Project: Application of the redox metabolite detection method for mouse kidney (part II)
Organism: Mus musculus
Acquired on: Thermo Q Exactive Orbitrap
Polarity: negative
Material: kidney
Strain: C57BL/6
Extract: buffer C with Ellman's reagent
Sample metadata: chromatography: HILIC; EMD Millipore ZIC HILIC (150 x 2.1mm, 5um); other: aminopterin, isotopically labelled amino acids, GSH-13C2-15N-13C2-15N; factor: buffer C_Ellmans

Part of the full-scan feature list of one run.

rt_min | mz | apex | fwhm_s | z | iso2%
10.53 | 105.019 | 2.8e6 | 13 | 1 | -
10.53 | 288.997 | 1.1e6 | 11 | 1 | 3
10.56 | 140.012 | 2.8e7 | 15 | 1 | 1
10.56 | 193.035 | 2.3e6 | 22 | 1 | -
10.58 | 237.989 | 5.8e6 | 11 | 1 | 2
10.58 | 260.125 | 2.3e6 | 13 | 1 | -
10.60 | 96.970 | 4.1e7 | 11 | 1 | 1
10.60 | 194.947 | 1.8e7 | 13 | - | -
10.60 | 176.936 | 8.9e6 | 13 | - | -
10.60 | 292.923 | 3.0e6 | 12 | - | -
10.60 | 322.045 | 1.2e6 | 14 | 1 | -
10.60 | 261.948 | 1.2e6 | 16 | - | -
10.63 | 133.014 | 3.9e7 | 15 | 1 | 1
10.63 | 78.959 | 6.0e6 | 11 | - | -
10.63 | 115.004 | 3.2e6 | 15 | 1 | -
10.65 | 259.022 | 2.5e6 | 13 | 1 | -
10.71 | 629.137 | 1.4e6 | 14 | 1 | -
10.71 | 349.022 | 1.2e6 | 10 | 1 | 4
10.80 | 288.120 | 1.9e6 | 13 | 1 | 3
10.85 | 289.033 | 2.3e6 | 13 | 1 | 1
10.85 | 152.986 | 1.7e6 | 17 | - | -
10.85 | 255.075 | 1.4e6 | 14 | - | -
10.89 | 135.030 | 1.1e8 | 24 | 1 | 1
10.89 | 423.023 | 4.1e7 | 16 | 1 | 4
10.89 | 207.015 | 3.5e7 | 22 | 1 | 2
10.89 | 179.056 | 3.2e7 | 17 | 1 | -
10.89 | 422.027 | 1.0e7 | 16 | - | -
10.89 | 445.053 | 3.4e6 | 13 | 1 | 2
10.89 | 415.037 | 1.9e6 | 16 | 1 | 5
10.89 | 161.046 | 1.2e6 | 17 | - | -
10.89 | 395.064 | 1.1e6 | 15 | - | -
10.92 | 387.118 | 3.8e6 | 13 | 1 | 2
10.92 | 505.989 | 1.2e6 | 14 | 1 | 5
10.99 | 565.049 | 5.5e6 | 13 | 1 | 5
11.10 | 393.009 | 1.5e6 | 17 | 1 | 4
11.14 | 356.099 | 7.2e6 | 13 | 1 | 3
11.16 | 362.051 | 1.6e7 | 14 | 1 | -
11.17 | 180.522 | 1.3e6 | 15 | 2 | -
11.21 | 309.507 | 1.4e6 | 13 | 1 | -
11.25 | 742.071 | 2.1e6 | 15 | 1 | 8
11.28 | 184.986 | 5.4e6 | 22 | 1 | -
11.28 | 259.022 | 1.6e6 | 15 | 1 | 2
11.32 | 425.081 | 3.4e6 | 13 | 1 | 9
11.35 | 275.088 | 1.1e7 | 13 | 1 | 1
11.41 | 241.060 | 2.3e7 | 16 | 1 | 1
11.43 | 168.981 | 1.4e6 | 17 | 1 | 6
11.50 | 146.046 | 2.9e6 | 13 | 1 | -
11.53 | 88.988 | 3.3e6 | 6 | - | -
11.53 | 309.088 | 1.6e6 | 13 | 1 | 4
11.57 | 209.030 | 1.4e6 | 41 | 1 | -
11.57 | 165.041 | 1.3e6 | 39 | 1 | -
11.68 | 166.975 | 1.3e6 | 17 | - | -
11.72 | 254.982 | 1.7e6 | 20 | - | -
11.82 | 106.996 | 2.1e6 | 13 | - | -
11.82 | 611.147 | 1.4e6 | 13 | 1 | 8
11.90 | 96.960 | 6.1e6 | 15 | - | -
11.90 | 194.928 | 1.4e6 | 11 | - | -
11.90 | 216.909 | 1.2e6 | 11 | - | -
11.97 | 122.991 | 3.0e6 | 9 | - | -
12.01 | 191.020 | 8.2e6 | 15 | 1 | -
12.01 | 213.982 | 2.4e6 | 28 | - | -
12.04 | 175.025 | 6.1e6 | 17 | 1 | -
12.04 | 205.035 | 1.3e6 | 17 | - | -
12.11 | 197.977 | 4.2e6 | 17 | - | -
12.11 | 98.490 | 1.9e6 | 24 | - | -
12.11 | 107.991 | 1.3e6 | 24 | - | -
12.15 | 197.987 | 5.7e8 | 24 | 1 | 4
12.15 | 153.997 | 4.6e7 | 24 | 1 | 4
12.15 | 152.989 | 1.5e7 | 24 | 1 | 4
12.15 | 106.996 | 1.3e7 | 15 | 1 | 4
12.15 | 123.999 | 7.5e6 | 22 | 1 | -
12.15 | 108.004 | 3.7e6 | 24 | 1 | -
12.15 | 198.986 | 2.9e6 | 24 | - | -
12.15 | 219.969 | 1.7e6 | 26 | 1 | -
12.15 | 151.994 | 1.6e6 | 22 | - | -
12.15 | 110.991 | 1.6e6 | 22 | - | -
12.15 | 458.903 | 1.5e6 | 30 | - | -
12.15 | 418.963 | 1.3e6 | 14 | 1 | 8
12.19 | 122.991 | 4.5e6 | 15 | 1 | -
12.22 | 197.979 | 2.4e6 | 9 | - | -
12.26 | 197.978 | 3.7e6 | 17 | - | -
12.37 | 94.981 | 5.0e6 | 41 | - | -
12.49 | 394.965 | 1.5e6 | 4 | 1 | 8
12.66 | 394.965 | 6.9e6 | 4 | 1 | 1
12.66 | 198.004 | 2.4e6 | 44 | 1 | -
12.66 | 216.015 | 1.2e6 | 24 | 1 | -
12.69 | 129.019 | 2.8e6 | 20 | 1 | -
12.69 | 173.009 | 1.3e6 | 15 | 1 | -
12.69 | 96.970 | 1.2e6 | 35 | - | -
12.73 | 175.025 | 2.9e7 | 11 | 1 | -
12.73 | 394.965 | 1.5e7 | 3 | 1 | -
12.73 | 135.030 | 2.9e6 | 9 | - | -
12.73 | 364.991 | 2.6e6 | 6 | - | -
12.73 | 124.007 | 1.3e6 | 9 | - | -
12.79 | 579.028 | 6.4e6 | 14 | 1 | 5
12.82 | 394.965 | 5.0e7 | 4 | 1 | 7
12.82 | 346.056 | 3.6e6 | 4 | - | -
12.82 | 241.059 | 2.1e6 | 4 | - | -
12.82 | 458.902 | 1.8e6 | 4 | 1 | 56
12.82 | 318.096 | 1.5e6 | 8 | - | -
12.82 | 362.051 | 1.2e6 | 4 | - | -
12.95 | 175.025 | 1.1e7 | 9 | 1 | -
12.95 | 394.965 | 1.5e6 | 4 | 1 | -
13.28 | 94.981 | 4.8e6 | 22 | - | -
13.71 | 172.958 | 1.9e6 | 84 | - | -
13.75 | 94.981 | 4.9e6 | 9 | - | -
13.99 | 394.965 | 4.3e6 | 6 | 1 | 7
14.05 | 175.025 | 8.7e6 | 7 | 1 | -
14.08 | 94.981 | 4.6e6 | 27 | - | -
14.08 | 145.098 | 1.2e6 | 16 | 1 | -
14.30 | 175.025 | 1.3e7 | 6 | 1 | -
14.30 | 394.965 | 2.6e6 | 3 | - | -
14.45 | 117.929 | 1.2e6 | 7 | - | -
14.73 | 410.960 | 2.5e6 | 23 | 1 | 8
14.78 | 173.104 | 2.8e6 | 24 | 1 | -
14.80 | 116.928 | 1.0e7 | 232 | - | -
14.80 | 194.906 | 6.6e6 | 252 | - | -
14.80 | 94.981 | 4.4e6 | 43 | - | -
14.80 | 117.929 | 1.2e6 | 22 | - | -
15.50 | 394.965 | 3.8e6 | 3 | 1 | -
15.95 | 94.981 | 3.9e6 | 9 | - | -
16.82 | 394.965 | 2.7e6 | 30 | - | -
16.85 | 94.981 | 3.7e6 | 18 | - | -
17.05 | 94.981 | 3.8e6 | 49 | - | -
18.10 | 116.928 | 5.6e6 | 75 | - | -
18.27 | 94.981 | 3.4e6 | 43 | - | -
18.62 | 94.981 | 3.3e6 | 31 | - | -
19.05 | 100.986 | 1.2e6 | 10 | - | -
19.30 | 100.986 | 8.1e6 | 9 | - | -
19.50 | 100.986 | 1.5e7 | 6 | - | -
19.62 | 347.886 | 1.6e6 | 42 | 1 | -
19.62 | 367.882 | 1.5e6 | 41 | - | -
19.62 | 612.799 | 1.3e6 | 39 | - | -
19.67 | 228.932 | 7.8e6 | 30 | 1 | 2
19.67 | 206.950 | 4.7e6 | 31 | 1 | -
19.67 | 144.975 | 3.1e6 | 42 | 1 | 2
19.67 | 440.860 | 1.4e6 | 40 | - | -
19.70 | 400.868 | 3.6e6 | 42 | - | -
19.74 | 188.939 | 1.1e7 | 31 | - | -
19.74 | 166.957 | 2.2e6 | 31 | - | -
19.76 | 334.896 | 3.2e6 | 39 | 1 | -
19.77 | 122.968 | 1.6e7 | 31 | 1 | -
19.77 | 140.978 | 6.9e6 | 33 | - | -
19.77 | 294.903 | 3.0e6 | 34 | - | -
19.77 | 162.960 | 2.9e6 | 31 | - | -
19.77 | 184.968 | 2.7e6 | 33 | 1 | -
19.79 | 116.928 | 1.4e6 | 6 | - | -
19.89 | 94.981 | 3.1e6 | 34 | - | -
19.89 | 116.929 | 1.6e6 | 4 | - | -
20.02 | 116.928 | 1.4e6 | 4 | - | -
20.04 | 116.929 | 1.3e6 | 9 | - | -
20.07 | 204.913 | 2.0e6 | 15 | 1 | 7
20.17 | 138.942 | 2.3e6 | 24 | - | -
20.19 | 220.887 | 1.9e6 | 30 | 1 | 15
20.32 | 72.970 | 4.0e6 | 13 | - | -
20.37 | 94.981 | 2.9e6 | 4 | - | -
20.39 | 118.958 | 1.3e6 | 7 | - | -
20.49 | 94.981 | 2.7e6 | 6 | - | -
20.52 | 116.960 | 1.8e7 | 24 | - | -
20.59 | 116.959 | 1.9e7 | 19 | 1 | 8
20.59 | 236.861 | 4.3e6 | 34 | - | -
20.59 | 154.915 | 3.4e6 | 34 | - | -
20.62 | 160.949 | 6.4e6 | 43 | 1 | -
20.62 | 72.970 | 4.7e6 | 19 | - | -
20.62 | 94.981 | 2.8e6 | 10 | - | -
20.62 | 198.905 | 2.1e6 | 33 | 1 | 15
20.69 | 118.958 | 1.3e6 | 13 | - | -
